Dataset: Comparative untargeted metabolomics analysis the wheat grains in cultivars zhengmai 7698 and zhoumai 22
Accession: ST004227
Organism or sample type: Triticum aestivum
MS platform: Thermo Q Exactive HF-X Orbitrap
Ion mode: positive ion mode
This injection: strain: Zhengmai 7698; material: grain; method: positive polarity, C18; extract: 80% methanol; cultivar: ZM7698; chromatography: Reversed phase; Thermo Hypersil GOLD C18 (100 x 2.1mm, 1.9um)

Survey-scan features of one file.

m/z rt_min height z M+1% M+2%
447.292 6.39 5.7e6 1 25 -
213.067 6.39 5.5e6 2 29 -
460.212 6.39 5.1e6 1 38 -
313.177 6.39 4.3e6 - - -
267.123 6.40 2.3e7 - - -
790.379 6.40 1.6e7 1 59 14
477.149 6.40 1.4e7 1 29 -
229.080 6.40 1.1e7 2 30 -
455.155 6.40 9.8e6 1 34 25
493.114 6.40 8.3e6 1 26 -
369.169 6.40 8.2e6 1 23 -
487.105 6.40 7.3e6 1 28 -
281.102 6.40 5.2e6 - - -
489.227 6.40 5.1e6 - - -
109.065 6.40 4.9e6 - - -
687.247 6.40 4.1e6 - - -
102.288 6.40 3.6e6 - - -
428.136 6.40 3.6e6 - - -
406.153 6.41 2.0e7 2 52 -
811.308 6.41 1.1e7 1 55 -
451.230 6.41 1.1e7 1 33 -
238.086 6.41 7.8e6 2 30 -
106.073 6.41 5.8e6 - - -
221.559 6.41 5.3e6 - - -
611.303 6.41 5.0e6 1 33 -
119.049 6.41 4.4e6 - - -
195.102 6.42 7.3e6 - - -
222.072 6.42 4.0e6 - - -
363.250 6.43 2.0e7 1 22 -
275.089 6.43 1.1e7 - - -
409.093 6.43 4.7e6 - - -
297.071 6.43 4.2e6 - - -
367.282 6.44 1.9e7 1 23 -
432.238 6.44 9.3e6 1 23 -
409.221 6.44 6.4e6 - - -
291.268 6.44 5.2e6 - - -
261.160 6.44 4.1e6 - - -
235.167 6.44 3.8e6 - - -
207.136 6.44 3.3e6 - - -
311.219 6.45 1.5e7 1 21 -
